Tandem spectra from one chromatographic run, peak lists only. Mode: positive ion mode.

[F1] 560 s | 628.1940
mz,intensity
73.0486,94
149.0451,71
167.0550,48
207.0329,42
223.0639,533
224.0659,82
225.0430,211
267.0003,87
281.0506,158
285.0094,265
286.0086,97
287.0034,46
297.0808,77
299.0614,396
300.0630,114
301.0589,50
341.0172,61
355.0699,999
356.0702,312
357.0697,165
358.0656,40
359.0277,209
360.0276,54
361.0257,46
371.1007,215
372.1036,67
373.0894,76
429.0880,98

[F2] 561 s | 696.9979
mz,intensity
117.0916,999

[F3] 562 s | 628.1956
mz,intensity
73.0485,81
91.0585,71
149.0443,91
167.0546,64
207.0303,46
223.0635,598
224.0639,125
225.0423,226
226.0433,75
267.0000,102
281.0508,193
285.0089,400
286.0090,80
287.0074,55
297.0835,63
299.0619,509
300.0630,109
301.0599,98
341.0191,85
355.0693,999
356.0715,343
357.0678,176
359.0295,245
360.0290,73
371.1009,254
372.1011,86
373.0914,59
429.0895,122

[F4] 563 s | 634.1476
mz,intensity
73.0494,111
223.0611,234
224.0605,95
225.0549,162
226.0596,161
227.0427,121
267.9977,98
283.0452,110
285.0111,135
286.0150,86
287.0113,162
299.0605,265
301.0505,100
302.0630,113
355.0654,199
356.0725,280
357.0686,486
358.0663,350
359.0609,99
361.0276,161
362.0244,155
374.0996,184
448.1318,86
632.4031,86
634.1520,999

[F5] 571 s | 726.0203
mz,intensity
117.0935,999
233.1747,910
587.5569,444

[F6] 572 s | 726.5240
mz,intensity
117.0912,943
175.1338,999
233.1774,759

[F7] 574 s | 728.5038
mz,intensity
175.1315,54
728.5002,999

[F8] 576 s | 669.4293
mz,intensity
87.0449,132
200.1200,45
646.4252,57
669.4326,999

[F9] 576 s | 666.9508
mz,intensity
87.0445,999
158.9643,187
203.1266,249
646.4213,303
646.9309,353

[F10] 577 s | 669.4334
mz,intensity
87.0456,191
145.0854,41
646.4371,70
646.9269,46
669.4309,999

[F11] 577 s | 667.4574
mz,intensity
87.0454,999
203.1304,254
646.4370,497

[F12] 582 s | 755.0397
mz,intensity
117.0899,999
175.1342,449
233.1737,907

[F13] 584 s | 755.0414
mz,intensity
117.0902,999
175.1340,793
186.1225,690
233.1729,912
291.2189,698
313.1949,721

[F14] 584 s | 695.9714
mz,intensity
87.0438,999
158.9644,290
203.1290,276
675.4521,319

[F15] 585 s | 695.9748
mz,intensity
81.0307,92
87.0448,999
117.0924,103
145.0883,95
200.1242,87
203.1331,134
226.9523,163
233.1744,129
675.4514,112
675.9402,88

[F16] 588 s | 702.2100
mz,intensity
73.0471,88
149.0430,107
223.0623,455
224.0634,102
225.0430,151
266.9990,118
281.0522,157
285.0094,346
297.0789,84
299.0616,438
300.0645,116
301.0599,83
341.0129,125
355.0708,999
356.0718,387
357.0669,134
359.0278,395
361.0244,97
371.1011,330
373.0959,70
429.0889,253
430.0901,95
431.0853,94
445.1182,137
698.4535,155
698.9512,407
699.4586,272
699.9664,98

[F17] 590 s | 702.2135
mz,intensity
73.0491,117
91.0574,68
149.0438,97
167.0565,78
223.0638,628
224.0615,132
225.0431,153
239.0956,68
266.9982,81
281.0517,215
285.0108,369
297.0834,124
299.0602,411
300.0634,161
341.0218,116
355.0693,999
356.0706,379
357.0691,184
359.0280,429
360.0323,111
371.1033,261
429.0904,146
430.0953,122
445.1283,75
698.4498,140
698.9526,492
699.4575,270
699.9619,71

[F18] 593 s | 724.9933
mz,intensity
87.0445,999
200.1204,109
203.1258,185
704.4744,130

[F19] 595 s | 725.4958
mz,intensity
81.0322,133
87.0449,999
117.0913,159
200.1208,114
203.1264,138
261.1719,139
341.1937,114
704.9767,123
705.4711,129

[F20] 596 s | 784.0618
mz,intensity
81.0339,671
117.0904,648
133.0852,679
175.1333,808
233.1766,999

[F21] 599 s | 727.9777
mz,intensity
87.0452,273
145.0874,80
203.1264,132
725.1434,73
725.4961,101
725.8262,67
727.9750,999

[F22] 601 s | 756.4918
mz,intensity
87.0448,228
216.9188,42
734.0135,54
754.5178,44
756.4933,999

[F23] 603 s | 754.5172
mz,intensity
87.0444,999
115.0744,89
117.0901,111
175.1316,105
200.1210,153
203.1254,141
261.1661,83
734.4821,96

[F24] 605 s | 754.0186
mz,intensity
87.0462,999
117.0900,162
203.1248,386
226.9462,181
261.1702,166
284.8152,194
417.2456,232
515.3229,164
733.4915,260

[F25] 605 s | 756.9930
mz,intensity
87.0452,316
200.1231,43
203.1291,114
649.4229,36
734.0016,63
756.9942,999

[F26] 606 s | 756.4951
mz,intensity
87.0440,152
203.1253,63
261.1660,35
341.1943,30
756.4941,999

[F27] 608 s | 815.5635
mz,intensity
117.0903,65
157.1017,45
175.1342,73
233.1779,41
815.5612,999

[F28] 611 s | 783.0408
mz,intensity
87.0447,999
117.0908,196
145.0862,225
175.1325,234
203.1272,442
261.1686,248
779.5256,196

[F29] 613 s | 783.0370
mz,intensity
87.0456,999
117.0924,203
145.0863,155
200.1233,118
203.1302,320
417.2476,107
475.2888,133
763.0180,159
781.1922,114

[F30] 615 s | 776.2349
mz,intensity
223.0638,348
224.0669,83
225.0431,103
266.9999,54
281.0506,158
285.0102,221
287.0083,57
297.0813,123
299.0613,404
300.0625,97
341.0149,153
355.0695,999
356.0703,443
357.0678,211
358.0720,57
359.0279,327
360.0323,111
361.0243,54
371.1007,352
372.1019,154
373.0887,58
374.0945,58
415.0392,78
429.0895,307
430.0903,148
431.0860,56
445.1213,100
503.1090,57

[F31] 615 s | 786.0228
mz,intensity
87.0453,169
200.1215,31
203.1274,57
284.8163,39
782.1876,95
782.8622,35
783.1907,180
783.5376,62
784.1841,95
786.0176,999

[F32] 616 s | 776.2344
mz,intensity
73.0473,78
87.0448,68
149.0457,86
167.0536,78
223.0635,393
224.0656,78
225.0455,62
281.0516,119
285.0071,238
297.0838,125
299.0609,431
300.0624,128
341.0205,120
355.0698,999
356.0698,410
357.0673,189
358.0696,74
359.0272,321
360.0304,129
361.0253,83
371.1010,404
372.0997,130
373.0973,96
415.0383,63
429.0886,238
430.0912,67
431.0821,63
445.1206,72

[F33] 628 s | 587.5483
mz,intensity
558.0147,37
587.5516,999

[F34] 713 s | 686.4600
mz,intensity
87.0445,135
90.9781,78
158.9642,247
175.1299,58
203.1337,94
216.9248,97
226.9530,201
670.7815,48
671.1105,55
686.4551,999

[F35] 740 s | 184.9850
mz,intensity
56.9448,23
57.9373,36
59.9342,39
97.9690,782
98.9679,33
101.9493,72
102.9561,39
112.9527,27
113.9637,386
114.9648,25
115.9776,35
116.9719,999
117.9794,218
118.9425,190
118.9670,240
119.9428,27
119.9738,63
120.9435,33
126.9673,345
127.9739,107
128.9388,59
128.9615,84
129.9688,29
131.9734,136
136.9531,83
141.9588,78
148.9621,23
159.9684,29

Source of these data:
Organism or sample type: Mus musculus
MS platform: maXis
Preparation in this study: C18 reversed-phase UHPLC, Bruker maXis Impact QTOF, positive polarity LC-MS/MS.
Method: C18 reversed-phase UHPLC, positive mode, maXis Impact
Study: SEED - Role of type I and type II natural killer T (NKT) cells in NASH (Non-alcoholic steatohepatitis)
